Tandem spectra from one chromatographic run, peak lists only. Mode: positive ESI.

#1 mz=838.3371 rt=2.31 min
strong (>30%): 838.3372
medium (5-30%): 820.3220 110.0709 307.1257 433.1669 235.1006 370.1440 179.0903 225.0965 459.2014 720.1768 308.1300 683.2892 691.2770 336.1454 355.1182 544.2520 810.3431 257.1399 446.1227 535.2318 167.0673

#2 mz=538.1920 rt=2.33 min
strong (>30%): 207.0659 538.1971 201.0536 175.0405 355.1194 177.0567 137.0594 150.0951 536.2119 305.0810 356.1234
medium (5-30%): 325.1115 152.0719 293.0872 208.0704 351.1112 520.1788 189.0674 308.0952 518.1788 161.0575 219.0609

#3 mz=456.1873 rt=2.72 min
strong (>30%): 190.0850 148.0774 131.0495 211.0981 145.0838 193.0473
medium (5-30%): 316.1216 334.1243 109.0301 275.0894 191.0941 318.1274 352.1456 371.1739 127.0359 85.0281 121.0626 229.0857 233.1589 151.0791 99.0439 145.0476

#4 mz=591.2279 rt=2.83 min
strong (>30%): 207.0656
medium (5-30%): 175.0390 369.1166 208.0692 325.1025
weak (<5%): 161.0594 351.1033 176.0432 311.1312 589.1976 137.0574 167.0705 326.1787 279.0923 177.0539 153.0579 573.2086 335.0921 127.0352 150.0740 337.0976 532.1877

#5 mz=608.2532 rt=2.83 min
strong (>30%): 207.0659
medium (5-30%): 303.0846 177.0561 605.2792 175.0405 153.0188 325.1120 369.1161 605.2172 161.0599 208.0725 147.0466 181.0518 326.1390 351.1141 163.0743 369.0912 85.0303 295.1414
weak (<5%): 178.0798 313.0961 195.0125

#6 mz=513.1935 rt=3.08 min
strong (>30%): 513.1950 427.1568
medium (5-30%): 207.0616 428.1632 127.0398 259.0887 409.1491 201.0548 434.1382 177.0882 189.0861 147.0454 337.1147 138.0443 511.1453 177.0562 205.0880 231.0981 247.1430 410.1513 490.6552 511.2245

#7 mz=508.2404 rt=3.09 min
strong (>30%): 387.1666 207.1024 207.0660 225.1118 161.0956 243.1225 165.0916 177.0538
medium (5-30%): 226.1154 427.1675 369.1599 369.1211 257.2081 127.0382 351.1152 368.0445 505.1637 147.0405 201.0404 147.0672 359.0452 143.0746

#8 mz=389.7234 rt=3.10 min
strong (>30%): 389.7234
medium (5-30%): 375.7202 376.2258 371.1460 354.2104 177.0552 189.0910 340.7069 161.1022 199.0435 285.1057 332.2216 375.1180 197.1233 246.0682 381.1956 181.0420 144.0870 238.2819 324.0712 253.0788 265.2164

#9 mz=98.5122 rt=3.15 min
strong (>30%): 98.5130
medium (5-30%): 96.0106 87.0039

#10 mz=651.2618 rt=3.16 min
strong (>30%): 137.0598 385.1280 207.0662 471.1501 177.0550 223.0599
medium (5-30%): 386.1319 472.1541 205.0481 201.0546 167.0717 231.0617 369.1185 175.0389 367.1057 347.0735 138.0668 261.0750 181.0497 355.1181 175.0772 155.0675

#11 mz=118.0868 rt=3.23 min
strong (>30%): 118.0867
medium (5-30%): 98.0976

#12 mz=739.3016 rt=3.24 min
strong (>30%): 531.2076 369.1563 165.0910 207.1015 495.1855 513.1985
medium (5-30%): 161.0973 370.1547 532.2169 351.1422 207.0642 477.1846 137.0985 514.2001 225.1136 179.1133 387.1650 635.2550 333.1305 496.1887 127.0395 429.1782

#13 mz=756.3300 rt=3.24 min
strong (>30%): 531.2043 589.2077 165.0923 369.1552 351.1488 207.0998 675.2449 756.3370 177.0538 207.0634 513.1931 161.0986 370.1523 179.0706
medium (5-30%): 496.1873 189.0913 225.1074 333.1389 571.1974 530.1623 636.2545 590.2241

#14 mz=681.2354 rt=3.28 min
strong (>30%): 167.0694 325.1104 177.0553 415.1339 261.0789 265.0872 355.1180 181.0515 137.0567 416.1432 440.1470 201.0556
medium (5-30%): 150.0945 207.0614 355.0846 664.2275 665.2714 235.1030 217.0863 223.0486 369.1308 357.1347

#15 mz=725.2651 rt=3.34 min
strong (>30%): 459.1678 367.1187 621.2192 167.0722 335.0899
medium (5-30%): 441.1541 201.0531 591.2109 355.1098 366.1139 460.1663 461.1662 207.0647 292.0782 368.1205 303.0601 566.2615 323.0924 385.1211 191.0696 251.0642 320.0670

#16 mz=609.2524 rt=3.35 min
strong (>30%): 207.0657
medium (5-30%): 175.0392 369.1153 208.0696 301.0734 176.0435 303.0841 177.0548 351.1046
weak (<5%): 131.0476 147.0426 360.1529 349.1335 273.1523 370.1102 165.0903 377.0949 258.0516 205.0603 303.2190 213.0855 393.1909

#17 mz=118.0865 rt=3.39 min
strong (>30%): 118.0854
medium (5-30%): 114.0193

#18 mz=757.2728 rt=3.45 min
strong (>30%): 207.0654 191.0718 193.0865 175.0397 161.0591
medium (5-30%): 369.1164 219.1027 339.1163 177.0547 305.0803 356.1245 147.0436 213.0578 208.0737 137.0613 355.1176 337.1079 250.0621 365.1108 367.1192 178.0551 190.0617

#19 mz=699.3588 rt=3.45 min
strong (>30%): 207.0653 495.3018 205.0475 413.1312 431.1369 181.0495
medium (5-30%): 432.1346 369.1082 177.0570 385.1353 208.0792 174.0679 337.1104 249.1113 435.2708 459.2851 343.0978 226.0843 391.2517 295.0928 355.1317 279.1039

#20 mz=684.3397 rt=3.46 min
strong (>30%): 684.3354
medium (5-30%): 275.1293 205.0507 401.1263 177.0531 249.1127 207.0655 151.0379 383.1111 146.0540 293.1335 183.1464 137.0612 375.1076 356.1981 369.0935 263.1172 409.1124 134.0586 219.0657 402.1244 603.1637

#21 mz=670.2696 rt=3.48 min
strong (>30%): 385.1279 167.0694 367.1208 547.1828 335.0915 587.1680
medium (5-30%): 177.0541 355.1184 387.1443 211.0981 386.1263 201.0527 213.0555 307.0979 517.1694 361.0913 323.0919 368.1190 569.1565 369.1282 320.0614 548.1744

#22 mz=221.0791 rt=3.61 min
strong (>30%): 221.0821
medium (5-30%): 176.0441 147.0418 180.1327 208.0392 144.0619 162.0704 175.0316 130.0423 204.1484 132.0560 161.0544 163.0399
weak (<5%): 159.0580 178.0613 161.0261 183.9069 199.9961 119.0406 190.0942 120.0800 190.0614

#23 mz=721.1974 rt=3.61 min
strong (>30%): 717.3668 718.3689 207.0664
medium (5-30%): 719.3648 185.0921 370.1778 455.2675 377.6581 175.0396 690.3705 369.1696 254.1158 689.3772 700.3768 465.2518 353.1688 158.1013 630.3265 535.5734 201.1210 233.1669 167.0810

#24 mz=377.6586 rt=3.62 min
strong (>30%): 377.6572
medium (5-30%): 362.6576 368.6552 369.1538 354.6575
weak (<5%): 292.1173 332.6543 268.0982 340.1406 363.6598 326.1446 360.1718 325.6523 251.1231 157.0971 223.0772 184.0678 320.1538 104.0795 225.0819 244.0985 294.1262

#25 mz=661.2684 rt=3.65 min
strong (>30%): 395.1743 377.1602 163.1153 396.1681 557.2191 337.1030 137.0600 233.1153 367.1510 215.1079 558.2288 359.1499
medium (5-30%): 539.2178 334.1233 643.2479 191.1051 658.2398 125.0672 395.1349 121.1030 397.1306 151.0361

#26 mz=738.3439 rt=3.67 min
strong (>30%): 738.3336 736.3677 355.1172
medium (5-30%): 325.1047 708.3484 735.2204 207.0619 337.1057 209.0457 199.1499 249.1108 667.7265 373.2207 672.7626 233.0628 173.1222 207.1115 443.1412 568.1530 631.3333 184.1229 336.1165

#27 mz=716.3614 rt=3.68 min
strong (>30%): 716.3554 207.0641
medium (5-30%): 714.3778 175.0374 347.0768 464.2457 369.1676 177.0494 169.1358 353.1051 385.1327 137.0666 208.0466 145.0459 367.1190 605.1992 551.1102 272.1335 304.0888 338.1061 601.7955 714.0922

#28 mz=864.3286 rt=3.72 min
strong (>30%): 353.1016 545.1688 365.0992 783.2491 383.1155
medium (5-30%): 515.1652 546.1668 354.1045 385.1244 325.1104 366.1006 321.0742 355.1185 293.0810 497.1445 619.2023 304.0667 367.1094 322.0833 533.1736 696.2326 335.0961

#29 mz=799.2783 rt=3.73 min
strong (>30%): 353.1010 533.1818 201.0505 137.0597 167.0704 369.1298 355.1194 213.0538 337.1083 367.1186 177.0551 315.1251 695.2210 535.1835 534.1820 151.0746
medium (5-30%): 491.1760 515.1572 797.2853 370.1365 138.0629 149.0572

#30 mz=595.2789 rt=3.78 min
strong (>30%): 207.0655 337.1060 191.1462 369.1160 175.0392 208.0695
medium (5-30%): 167.0678 181.0494 177.0550 191.0733 261.0770 332.1078 519.2023 575.2265 122.0630 331.0831 151.1506 233.1496 361.0714 569.8008 359.1136 164.8386

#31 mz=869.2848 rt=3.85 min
strong (>30%): 869.2841 783.2256 546.1738
medium (5-30%): 784.2498 571.1385 783.2946 353.0945 533.1747 384.1051 498.1402 307.0948 640.8173 765.2416 237.0940 368.1212 373.1336 545.1721 711.2698 383.1200 470.1112 732.2208 199.1493

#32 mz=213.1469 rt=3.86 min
strong (>30%): 213.1442
medium (5-30%): 135.1142 157.0384 151.9381 195.0937 143.9961 173.9954
weak (<5%): 168.0557

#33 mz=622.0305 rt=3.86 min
strong (>30%): 622.0297
medium (5-30%): 540.0062 506.2582 201.0530 619.2148 538.1848 161.1354 355.1186 263.0818 118.0390 126.1040 325.1049 421.3208 333.0634 93.0717 229.1299 421.0225 178.0478 477.8600 229.0208 309.2198 619.6992

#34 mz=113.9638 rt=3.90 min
strong (>30%): 113.9641
medium (5-30%): 94.9562 101.0059 108.0135 110.0176

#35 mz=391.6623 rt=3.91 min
strong (>30%): 391.6635
medium (5-30%): 382.6604 383.1619 136.0765 86.0979 152.0716 223.0958 346.6515 267.1113 284.0690 139.9963 142.0014 368.1643 360.1424 371.1350 213.0770 245.0860 294.0220 313.8226 368.1290
weak (<5%): 275.0904 166.1251

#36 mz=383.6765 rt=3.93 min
strong (>30%): 383.6774
medium (5-30%): 374.6714 368.6711
weak (<5%): 375.1766 360.6768 313.1460 369.6833 369.1750 375.6735 239.1251 355.1749 298.1281 361.1762 377.1774 262.0858 271.0955 358.9846 361.6681 376.6736 192.0688 250.0943 349.8729

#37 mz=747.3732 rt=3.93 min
strong (>30%): 383.6779 747.3731 384.1778 722.3866
medium (5-30%): 732.3814 720.3704 609.3015 733.3686 384.6837 704.3721 374.6711 723.4003 375.1783
weak (<5%): 441.2469 713.3395 721.3750 473.2094 502.2961 705.3815 391.6666 137.0603 417.3838

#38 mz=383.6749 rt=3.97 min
strong (>30%): 383.6781 130.0627
medium (5-30%): 374.6670 368.6599 375.1721 313.1383 335.0851 301.1192 255.0694 304.1407 360.1825 279.1466 298.6805 362.1863 369.2981 369.6812 147.0458 224.0823 238.1150 227.0678 151.0626 291.1306

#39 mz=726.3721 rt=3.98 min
strong (>30%): 673.3232 713.3367 533.2391 601.2747 325.2247 465.3031 569.3138 615.3159 700.3994
medium (5-30%): 674.3229 377.1722 534.2441 195.1203 447.2888 393.2475 466.3034 365.2450 523.2980 502.2306 326.2223 714.3456 131.0871

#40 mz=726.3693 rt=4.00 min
strong (>30%): 673.3230 713.3448 601.2620 533.2349 674.3234
medium (5-30%): 569.3107 325.2127 465.3004 447.2864 602.2727 615.3217 393.2414 573.2604 157.1018 235.1484 365.2458 195.1143 282.1497 534.2415 700.4094 199.1496 709.3657

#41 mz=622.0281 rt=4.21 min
strong (>30%): 622.0259
medium (5-30%): 540.0108 243.9302 477.0069 365.1397 592.6722 161.1057 393.9750 413.9720 560.4065 558.0230 359.0939 185.9800 245.9382 294.0930 311.9468 349.9248 416.0084 153.9280 351.9614 462.2754 229.0840

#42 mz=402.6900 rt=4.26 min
strong (>30%): 402.6904
medium (5-30%): 130.0660
weak (<5%): 388.6951 353.1594 338.1645 339.1609 389.1996 393.6839 339.6602 170.0614 232.1042 131.0706 338.6575 240.1041 300.0904 389.6991 367.1646 360.6852 368.1668 258.1076 270.1054 353.6649

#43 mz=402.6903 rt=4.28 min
strong (>30%): 402.6918
medium (5-30%): 130.0670
weak (<5%): 388.6951 170.0614 339.1587 353.1723 338.6671 338.1589 353.6572 389.1963 312.1176 131.0706 331.1607 367.1830 316.1143 311.1323 314.1021 189.0188 221.1068 395.6969 337.1241 227.0963

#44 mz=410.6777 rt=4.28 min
strong (>30%): 410.6762
medium (5-30%): 130.0651 361.1544 163.0384 249.0486 347.1414 246.0702 323.9909 320.0522 379.0531 360.1503 333.8629 306.2951 319.1292
weak (<5%): 81.0364 291.0923 386.7266 158.0847 214.0606 286.0453 310.0661 333.1224

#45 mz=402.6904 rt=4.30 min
strong (>30%): 402.6904
medium (5-30%): 130.0654
weak (<5%): 388.6930 113.0966 261.1385 202.0500 174.0522 170.0575 323.4025 213.0662 255.1899 283.1295 209.0975 265.1715 382.7000 228.0589 368.1030 171.0843 338.1383 162.0743 331.1618 193.0874

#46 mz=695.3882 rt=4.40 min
strong (>30%): 695.3939 284.1421 355.1821 159.0923
medium (5-30%): 256.1425 582.2998 483.2784 468.2577 667.3823 478.0468 180.1197 305.0863 620.1636 185.1065 484.2418 149.0627 668.1955 145.0726 399.1699 220.0952 665.7303 242.1197

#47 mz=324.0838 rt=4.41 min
strong (>30%): 324.0880
medium (5-30%): 271.0947 203.0415 270.0980 309.0657 203.1100 299.0747 282.9460 253.0832 260.9149 297.0242 300.0941 263.1057 285.1096 229.0877 236.0034 322.2491 185.0970 254.9248 260.0928 297.0913 312.1455

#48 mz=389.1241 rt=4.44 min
strong (>30%): 359.0775 229.0905 374.1036 355.1160
medium (5-30%): 181.0556 344.0642 355.1894 359.0223 170.9972 224.1032 231.0813 259.0606 261.0721 316.1331 333.1536 301.0631 360.0211 158.9967 137.0623 297.1070 176.0765 349.1182

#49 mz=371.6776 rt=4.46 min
strong (>30%): 371.6750
medium (5-30%): 327.6507 335.6642 327.1636 350.1637 336.1608 213.0957 328.1523 313.6594 127.0187
weak (<5%): 353.6848 362.6694 349.6642 326.6708 337.9961 113.9531 220.1055 251.9087 284.1419 335.2711 221.1149 119.0902

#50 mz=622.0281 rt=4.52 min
strong (>30%): 622.0213
medium (5-30%): 395.0985 207.0595 347.0858 365.1372 396.1076 319.0992 526.0804 329.2094 417.1440 600.6998 600.9803 287.1782 341.0762 188.0831 245.9400 160.0436 488.1868 167.0748
weak (<5%): 485.8119 356.2731 393.9594

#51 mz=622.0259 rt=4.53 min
strong (>30%): 622.0289
medium (5-30%): 395.1083 539.9957 540.9935 331.9519 395.0666 365.0586 113.9463 137.0636 312.0692 269.9178 209.0648 375.2195
weak (<5%): 153.0422 167.9436 193.1228 320.8986 476.9979 594.7438 619.2299 485.2611 371.1419

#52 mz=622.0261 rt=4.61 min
strong (>30%): 622.0214
medium (5-30%): 355.1098 393.9756 540.0143 338.9676 85.0495 332.9399 229.0834 540.4510 267.9429 241.1055 490.2887 600.1903 516.9097 246.9844 462.8042 521.1182 413.9793 561.2960 211.0251 215.0294 290.9229

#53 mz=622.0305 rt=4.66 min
strong (>30%): 622.0284
medium (5-30%): 455.9849 481.0454 297.0777 558.0119 620.0723 539.7057 620.3782 259.0873 540.0101 414.9679 202.0760 243.9480 446.7969 230.9863 246.1122 331.9559 387.1076 306.8859 344.0501 351.9604 365.0683

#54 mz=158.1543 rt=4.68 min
strong (>30%): 158.1565
medium (5-30%): 125.0047 131.9474 139.0754 90.9761 114.9727 102.0907 131.0504 115.9383

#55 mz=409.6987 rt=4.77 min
strong (>30%): 409.6984
medium (5-30%): 130.0640 387.1885
weak (<5%): 140.0608 300.1626 359.1529 321.1729 359.6708 372.1894 381.6768 362.1880 345.1721 374.1485 379.1827 159.0591 81.0716 374.1776 279.2044 296.1207 305.0140 360.1844 367.6919

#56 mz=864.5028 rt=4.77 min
strong (>30%): 864.5021 337.1878 450.2635
medium (5-30%): 266.1503 217.1352 620.3724 240.1371 802.4378 694.3845 338.1968 523.3302 818.3968 521.3118 337.1087 374.6833 861.3900 766.4487 325.2303 167.1071 195.1088 305.0849 493.3021

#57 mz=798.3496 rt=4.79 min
strong (>30%): 780.4422 798.3547 659.2670 774.4250 717.2736
medium (5-30%): 781.4521 397.2189 473.2120 161.1003 185.0887 225.0927 667.3464 452.2340 582.2503 209.0853 284.1342 642.2631 251.1860 660.2851 389.2762 161.0613 163.0402

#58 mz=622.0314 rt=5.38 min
strong (>30%): 622.0307
medium (5-30%): 365.1282 265.9425 331.9531 177.0919 375.2411 116.0511 534.9379 287.9523 267.9466 540.0128 249.1724 336.9131 573.1398 167.0690 438.8561 539.9810 230.0951 297.0571 393.9698 307.9421 529.1035

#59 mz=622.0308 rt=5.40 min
strong (>30%): 622.0301
medium (5-30%): 540.0175 583.3129 558.0117 189.8347 491.0939 591.7866 591.5734 268.9258 542.8604 573.1125 251.9299 365.1220 413.9799 297.2701 173.0715 206.0910 415.9741 437.3437 525.6462 539.9704 552.8848

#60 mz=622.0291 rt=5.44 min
strong (>30%): 622.0283
medium (5-30%): 540.0109 140.0735 350.9671 455.3695 248.9276 558.0175 352.9485 483.1784 125.9924 166.0694 228.9738 331.1686 603.1261 365.1354 235.1694 337.1126 511.0213 311.9279
weak (<5%): 420.0243 532.0173 574.6139

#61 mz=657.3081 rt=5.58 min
strong (>30%): 657.3101
medium (5-30%): 453.2128 413.1819 245.1382 227.0857
weak (<5%): 414.1718 246.1377 187.0974 170.0926 454.2141 413.0887 417.9327 550.8156 267.1200 528.8410 430.0291 453.1509 591.0001 438.9352 489.0821 187.0603 227.1340

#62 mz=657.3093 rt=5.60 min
strong (>30%): 657.3092
medium (5-30%): 413.1816 245.1391 453.2094
weak (<5%): 414.1712 267.1183 359.0986 454.2172 187.0936 374.1885 521.0902 355.1402 227.0936 396.8696 551.2479 654.3567 602.5021 209.0786 340.1065 431.2341 607.9559 636.2433

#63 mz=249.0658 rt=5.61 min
strong (>30%): 229.0293 238.0571 235.0479
medium (5-30%): 237.0280 246.0688 247.0672 187.0131 216.0251 208.0168 232.0994 171.0329 246.0435 247.0202 239.0743 219.0356 235.1709 239.0385 141.1262 230.0470

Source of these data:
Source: Citrus sinensis
MS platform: maXis 4G
Preparation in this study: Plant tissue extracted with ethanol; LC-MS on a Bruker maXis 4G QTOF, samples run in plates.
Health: Sick
Hlb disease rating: 3.5
Strain: Hamlin
Genotype: rootstock: Swingle
Material: Budwood
Title: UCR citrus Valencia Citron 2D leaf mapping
